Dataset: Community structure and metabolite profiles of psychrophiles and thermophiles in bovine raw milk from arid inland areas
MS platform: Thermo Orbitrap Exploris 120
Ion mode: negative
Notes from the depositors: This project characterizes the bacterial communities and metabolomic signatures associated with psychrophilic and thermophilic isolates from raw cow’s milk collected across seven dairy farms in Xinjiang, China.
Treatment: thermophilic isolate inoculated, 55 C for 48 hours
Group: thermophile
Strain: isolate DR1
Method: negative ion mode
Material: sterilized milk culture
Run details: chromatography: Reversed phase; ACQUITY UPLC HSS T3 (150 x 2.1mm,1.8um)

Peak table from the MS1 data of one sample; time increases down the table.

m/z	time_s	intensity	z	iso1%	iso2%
578.3139	341	3.0e4	-	-	-
542.0806	341	1.8e4	-	-	-
431.2215	341	1.8e4	-	-	-
298.2477	341	1.7e4	-	-	-
267.1974	341	1.6e4	-	-	-
528.0882	341	1.9e5	1	17	-
583.0285	341	1.1e5	1	34	-
491.0912	341	7.6e4	-	-	-
398.0592	341	6.5e4	-	-	-
466.0296	341	2.7e4	-	-	-
299.0993	341	2.2e4	-	-	-
309.2081	342	9.5e4	1	21	-
309.1719	342	6.5e4	-	-	-
424.0781	342	4.9e4	-	-	-
407.0877	342	4.0e4	-	-	-
482.2885	342	3.6e4	-	-	-
295.0985	342	3.3e4	-	-	-
455.2697	342	3.3e4	-	-	-
694.9593	342	2.6e4	-	-	-
318.8885	342	2.5e4	-	-	-
191.1082	342	2.1e4	-	-	-
465.2983	342	1.9e4	-	-	-
654.1656	342	1.9e4	-	-	-
375.2765	342	1.8e4	-	-	-
283.0621	342	2.3e5	1	21	-
891.1775	342	2.5e4	-	-	-
146.9223	342	2.5e4	-	-	-
399.2761	342	2.4e4	-	-	-
580.0359	342	1.1e5	-	-	-
581.0342	342	7.2e4	-	-	-
561.0250	342	4.6e4	-	-	-
410.1630	342	3.2e4	-	-	-
515.1250	342	3.1e4	-	-	-
562.0261	342	2.8e4	-	-	-
623.2593	342	2.7e4	-	-	-
393.1727	343	5.5e4	-	-	-
685.2779	343	3.5e4	-	-	-
657.4615	343	2.7e4	-	-	-
337.1857	343	2.5e4	-	-	-
280.2371	343	2.1e4	-	-	-
499.1513	343	2.0e4	-	-	-
465.1046	343	3.4e4	-	-	-
256.0732	343	3.3e4	-	-	-
787.2915	343	3.0e4	1	72	-
182.9940	343	2.1e4	-	-	-
579.0348	343	2.2e5	-	-	-
425.1104	343	2.0e5	1	27	-
727.3254	343	1.9e5	1	52	32
805.3026	343	5.2e4	1	62	-
439.8309	343	4.6e4	-	-	-
405.1717	343	3.7e4	-	-	-
507.3556	343	3.6e4	-	-	-
116.9217	343	2.3e4	-	-	-
475.1158	343	2.2e4	-	-	-
211.0991	343	2.2e4	-	-	-
177.0409	343	1.8e4	-	-	-
101.9341	343	2.1e5	-	-	-
435.8369	343	1.8e5	1	19	67
433.8397	343	1.2e5	-	-	-
291.0011	343	1.0e5	-	-	-
118.9273	343	8.0e4	-	-	-
341.3069	343	7.9e4	1	31	-
173.8293	343	4.8e4	-	-	-
383.1439	343	4.3e4	-	-	-
827.1652	343	3.8e4	-	-	-
299.0274	343	3.7e4	-	-	-
543.2899	343	2.9e4	-	-	-
405.3050	343	2.8e4	-	-	-
455.1439	343	2.4e4	-	-	-
300.9667	343	2.3e4	-	-	-
162.0494	343	1.7e4	-	-	-
510.1028	343	1.7e4	-	-	-
531.1194	344	2.9e4	-	-	-
647.3164	344	2.5e4	-	-	-
196.9848	344	2.3e4	-	-	-
171.8320	344	1.7e5	-	-	-
755.2864	344	6.1e4	1	48	32
241.1815	344	2.3e4	-	-	-
329.1533	344	2.0e4	-	-	-
167.8372	344	2.3e5	-	-	-
393.1052	344	9.6e4	-	-	-
483.2746	344	8.4e4	1	39	-
362.2379	344	4.6e4	-	-	-
653.2733	344	3.8e4	-	-	-
200.8595	344	3.7e4	-	-	-
341.1800	344	2.1e4	-	-	-
208.9616	344	1.8e4	-	-	-
553.1788	345	9.2e4	-	-	-
773.2977	345	7.1e4	1	70	-
349.2161	345	4.8e4	-	-	-
299.0992	345	2.3e4	-	-	-
413.1650	345	2.2e4	-	-	-
658.0146	345	1.9e4	-	-	-
198.9891	345	1.6e4	-	-	-
526.1168	345	4.8e4	-	-	-
239.0779	345	3.0e4	-	-	-
403.3076	345	2.5e4	-	-	-
817.5797	345	2.1e4	-	-	-
152.0358	345	1.9e4	-	-	-
215.8775	345	1.6e4	-	-	-
799.3667	345	6.1e4	-	-	-
465.0576	345	5.1e4	-	-	-
497.1530	345	3.5e4	-	-	-
113.0248	345	3.4e4	-	-	-
473.0393	345	2.7e4	-	-	-
586.0832	345	2.6e4	-	-	-
257.0700	345	2.5e4	-	-	-
182.0100	345	2.4e4	-	-	-
801.3664	345	2.4e4	-	-	-
562.0267	345	2.2e4	-	-	-
637.2871	345	1.9e4	-	-	-
310.1021	346	5.0e4	-	-	-
327.1647	346	3.3e4	-	-	-
311.1005	346	2.7e4	-	-	-
256.0945	346	2.4e4	-	-	-
466.0294	346	2.2e4	-	-	-
508.3521	346	2.0e4	-	-	-
101.9341	346	2.3e5	-	-	-
437.2227	346	1.4e5	1	26	-
456.0292	346	8.8e4	-	-	-
193.0875	346	3.9e4	-	-	-
487.3444	346	3.7e4	-	-	-
509.2902	346	3.6e4	-	-	-
823.3681	346	3.5e4	-	-	-
360.2763	346	3.5e4	-	-	-
355.2253	346	2.3e4	-	-	-
525.1172	346	9.9e4	-	-	-
551.3822	346	2.7e4	-	-	-
676.5003	346	1.9e4	-	-	-
457.0259	346	1.2e5	-	-	-
980.6321	346	5.0e4	1	50	-
313.1820	346	4.1e4	-	-	-
433.1940	346	2.7e4	-	-	-
191.1083	346	2.0e4	-	-	-
455.0287	347	2.1e5	-	-	-
409.2362	347	1.8e5	1	23	-
327.0884	347	1.1e5	-	-	-
561.0847	347	5.2e4	-	-	-
323.2238	347	2.7e4	-	-	-
642.2708	347	2.3e4	-	-	-
382.9889	347	2.2e4	-	-	-
312.0960	347	1.9e4	-	-	-
697.3945	347	4.3e4	-	-	-
754.5463	347	2.7e4	-	-	-
700.4407	347	2.5e4	-	-	-
846.3975	347	2.3e4	-	-	-
623.2581	347	2.0e4	-	-	-
329.1532	347	2.0e4	-	-	-
158.0828	347	1.7e4	-	-	-
675.0361	347	8.4e4	-	-	-
393.0177	347	6.6e4	-	-	-
891.4023	347	4.0e4	-	-	-
555.1042	347	3.5e4	-	-	-
562.3091	347	1.9e4	-	-	-
592.1009	348	2.2e5	1	19	-
565.0820	348	1.0e5	-	-	-
145.9241	348	9.4e4	-	-	-
647.0413	348	9.2e4	1	31	-
118.9273	348	8.5e4	-	-	-
345.2655	348	4.1e4	-	-	-
600.0451	348	3.1e4	-	-	-
855.5984	348	2.9e4	-	-	-
138.9711	348	2.7e4	-	-	-
127.8978	348	2.1e4	-	-	-
256.0733	348	2.0e4	-	-	-
650.0919	348	2.0e4	-	-	-
419.0516	348	1.9e4	-	-	-
468.1231	348	1.7e4	-	-	-
101.9342	348	2.4e5	-	-	-
115.9211	348	1.6e5	-	-	-
132.8683	348	1.4e5	-	-	-
172.9585	348	1.2e5	-	-	-
855.4251	348	1.1e5	1	53	27
785.4764	348	7.3e4	1	51	-
567.0791	348	4.7e4	-	-	-
482.0476	348	8.2e4	-	-	-
475.2006	348	4.8e4	-	-	-
676.0377	348	3.3e4	-	-	-
533.2288	348	2.1e4	-	-	-
122.0000	348	2.0e4	-	-	-
458.0265	348	4.3e4	-	-	-
414.2432	348	2.9e4	-	-	-
381.3382	348	2.6e4	-	-	-
527.1146	348	2.6e4	-	-	-
182.9892	348	2.4e4	-	-	-
629.3056	348	2.2e4	-	-	-
349.0341	348	1.9e4	-	-	-
118.9273	349	8.7e4	-	-	-
299.2237	349	2.4e4	-	-	-
403.3077	349	2.2e4	-	-	-
408.2188	349	2.0e4	-	-	-
424.2719	349	3.0e4	-	-	-
583.0294	349	2.5e4	-	-	-
258.0527	349	2.5e4	-	-	-
728.5316	349	2.5e4	-	-	-
889.4984	349	2.7e4	-	-	-
829.5819	349	2.5e4	-	-	-
239.9135	349	2.4e4	-	-	-
199.1346	349	2.1e4	-	-	-
270.2164	349	2.0e4	-	-	-
539.1286	350	4.3e4	-	-	-
602.0730	350	4.1e4	-	-	-
411.3855	350	2.5e4	-	-	-
648.4720	350	2.4e4	-	-	-
533.3163	350	2.0e4	-	-	-
267.1974	350	1.4e5	-	-	-
891.1780	350	3.5e4	-	-	-
790.5994	350	2.1e4	-	-	-
686.4791	350	2.1e4	-	-	-
347.0115	350	1.4e5	1	25	-
295.2287	350	1.3e5	1	22	-
860.5378	350	1.1e5	1	58	-
653.3039	350	5.2e4	-	-	-
341.2705	350	3.3e4	-	-	-
244.0388	350	3.1e4	-	-	-
112.0521	350	2.7e4	-	-	-
884.5390	350	2.6e4	-	-	-
885.5471	350	2.5e4	-	-	-
151.0405	350	2.4e4	-	-	-
183.9892	350	2.0e4	-	-	-
676.4984	350	1.9e4	-	-	-
370.3415	350	1.8e4	-	-	-
509.2903	350	1.2e5	1	29	-
741.3409	350	2.9e4	-	-	-
125.0248	350	2.7e4	-	-	-
542.1057	351	2.5e5	-	-	-
965.4010	351	2.0e5	1	57	30
577.0514	351	1.7e5	1	43	-
947.3903	351	1.6e5	1	71	34
449.1748	351	1.2e5	-	-	-
576.0545	351	1.1e5	-	-	-
547.2847	351	8.6e4	1	41	-
905.3434	351	4.1e4	-	-	-
451.1716	351	3.8e4	-	-	-
725.0713	351	2.9e4	-	-	-
355.1770	351	2.5e4	-	-	-
820.5671	351	2.3e4	-	-	-
255.1973	351	2.3e4	-	-	-
173.0424	351	1.8e4	-	-	-
489.1315	351	7.7e4	-	-	-
211.1345	351	6.3e4	-	-	-
389.2917	351	5.3e4	-	-	-
268.2007	351	4.0e4	-	-	-
114.0565	351	3.6e4	-	-	-
513.1229	351	3.5e4	-	-	-
737.1321	351	3.2e4	-	-	-
506.1221	351	2.6e4	-	-	-
655.3064	351	2.4e4	-	-	-
727.0694	351	2.2e4	-	-	-
862.5447	351	2.2e4	-	-	-
142.0514	351	2.2e4	-	-	-
510.1740	351	1.8e4	-	-	-
247.1346	351	3.5e4	-	-	-
871.6932	351	2.9e4	-	-	-
821.6339	351	2.7e4	-	-	-
173.0509	351	2.6e4	-	-	-
617.0985	351	2.4e4	-	-	-
571.1137	351	2.0e4	-	-	-
388.2539	352	5.3e4	-	-	-
405.1720	352	2.1e4	-	-	-
112.9883	352	2.0e4	-	-	-
529.3066	352	1.9e5	1	27	-
453.2000	352	1.8e5	1	24	-
541.0771	352	3.3e4	-	-	-
533.2289	352	2.9e4	-	-	-
850.6037	352	2.9e4	-	-	-
821.5687	352	2.7e4	-	-	-
674.1130	352	2.5e4	-	-	-
468.1251	352	2.5e4	-	-	-
381.2086	352	2.4e4	-	-	-
876.5095	352	2.3e4	-	-	-
134.8656	352	1.1e5	-	-	-
543.1062	352	9.9e4	1	54	-
711.0539	352	6.4e4	-	-	-
497.2905	352	5.5e4	-	-	-
269.0463	352	4.9e4	-	-	-
309.2082	352	4.8e4	-	-	-
582.0344	352	3.2e4	-	-	-
817.5801	352	2.8e4	-	-	-
181.0148	352	2.8e4	-	-	-
299.0273	352	2.6e4	-	-	-
211.0992	352	2.0e4	-	-	-
575.0539	352	2.5e5	-	-	-
656.1136	352	1.5e5	1	20	-
739.0491	352	8.5e4	1	35	-
629.0942	352	7.4e4	-	-	-
218.9640	352	4.3e4	-	-	-
122.0000	352	3.1e4	-	-	-
605.0454	352	2.3e4	-	-	-
473.0390	352	2.3e4	-	-	-
411.3854	352	2.3e4	-	-	-
166.0515	352	2.1e4	-	-	-
734.5729	352	2.1e4	-	-	-
696.4712	352	1.7e4	-	-	-
585.0828	353	4.1e4	-	-	-
179.1082	353	3.3e4	-	-	-
377.0867	353	3.1e4	-	-	-
196.9849	353	2.3e4	-	-	-
520.0686	353	1.7e5	-	-	-
573.3337	353	1.2e5	1	25	-
323.2237	353	7.5e4	-	-	-
936.4468	353	7.5e4	-	-	-
242.0829	353	5.0e4	-	-	-
487.1162	353	2.9e4	-	-	-
861.6437	353	2.4e4	-	-	-
271.1206	353	2.3e4	-	-	-
665.3402	353	2.1e4	-	-	-
767.5461	353	2.1e4	-	-	-
938.4457	354	4.1e4	-	-	-
112.9554	354	3.0e4	-	-	-
801.5512	354	2.6e4	-	-	-
334.0521	354	2.2e4	-	-	-
345.0327	354	5.1e4	-	-	-
350.2376	354	4.2e4	-	-	-
419.2119	354	3.6e4	-	-	-
801.3075	354	3.1e4	-	-	-
375.2582	354	2.9e4	-	-	-
600.0448	354	2.8e4	-	-	-
527.1146	354	2.5e4	-	-	-
295.8317	354	2.4e4	-	-	-
429.1991	354	2.0e4	-	-	-
194.0828	354	2.0e5	-	-	-
521.0665	354	1.1e5	-	-	-
617.3595	354	5.1e4	-	-	-
394.2973	354	4.3e4	-	-	-
937.4491	354	3.5e4	-	-	-
237.9173	354	2.9e4	-	-	-
312.2553	354	2.7e4	-	-	-
423.4222	354	2.7e4	-	-	-
300.9998	354	2.5e4	-	-	-
718.5332	354	2.2e4	-	-	-
741.3410	354	1.6e5	1	54	30
439.1265	354	1.0e5	1	29	-
407.1881	354	5.2e4	-	-	-
435.2530	354	4.5e4	-	-	-
819.3173	354	3.5e4	-	-	-
565.3168	354	3.1e4	-	-	-
528.1838	354	2.9e4	-	-	-
381.3384	354	2.6e4	-	-	-
756.5937	354	2.5e4	-	-	-
315.8947	354	2.4e4	-	-	-
789.5508	354	2.4e4	-	-	-
592.1005	355	6.7e4	1	36	-
504.1018	355	2.6e4	-	-	-
955.1905	355	4.2e4	-	-	-
405.0997	355	3.0e4	-	-	-
623.2581	355	2.5e4	-	-	-
397.2028	355	2.4e4	-	-	-
283.2287	355	4.8e4	-	-	-
112.9883	355	3.0e4	-	-	-
660.4996	355	2.9e4	-	-	-
647.0414	355	2.5e4	-	-	-
137.9871	355	2.4e4	-	-	-
367.2315	355	2.2e4	-	-	-
715.1313	355	2.0e4	-	-	-
146.9224	355	1.8e4	-	-	-
425.0545	356	7.9e4	1	28	65
293.2132	356	7.2e4	-	-	-
452.0735	356	5.2e4	1	47	-
363.0500	356	4.6e4	-	-	-
485.3283	356	3.1e4	-	-	-
582.0349	356	2.5e4	-	-	-
408.2189	356	2.4e4	-	-	-
136.8992	356	2.3e4	-	-	-
483.2795	356	1.9e4	-	-	-
611.1629	356	1.8e4	-	-	-
463.0970	356	4.7e4	-	-	-
140.9866	356	3.0e4	-	-	-
362.0514	356	2.9e4	-	-	-
591.4651	356	8.4e4	-	-	-
653.3041	356	8.0e4	1	45	-
389.0776	356	5.3e4	-	-	-
501.1378	356	5.2e4	-	-	-
699.2488	356	3.3e4	-	-	-
142.0514	356	2.7e4	-	-	-
299.0994	356	2.2e4	-	-	-
386.1651	357	1.1e5	-	-	-
720.1262	357	7.7e4	-	-	-
341.1803	357	7.5e4	-	-	-
442.1050	357	5.3e4	-	-	-
570.1353	357	5.0e4	-	-	-
522.0672	357	4.2e4	-	-	-
309.0778	357	3.6e4	-	-	-
155.9944	357	3.5e4	-	-	-
597.1337	357	3.1e4	-	-	-
767.1169	357	3.0e4	-	-	-
116.9339	357	2.4e4	-	-	-
816.6198	357	2.3e4	-	-	-
322.2165	357	5.5e4	-	-	-
693.1068	357	4.5e4	-	-	-
775.0660	357	4.2e4	-	-	-
434.9358	357	3.3e4	-	-	-
527.0926	357	2.9e4	-	-	-
178.0515	357	2.5e4	-	-	-
468.1246	357	2.2e4	-	-	-
803.0609	357	9.0e4	1	40	-
325.2395	357	3.0e4	-	-	-
744.5552	357	2.6e4	-	-	-
166.0515	357	2.2e4	-	-	-
703.1357	357	2.5e5	1	26	-
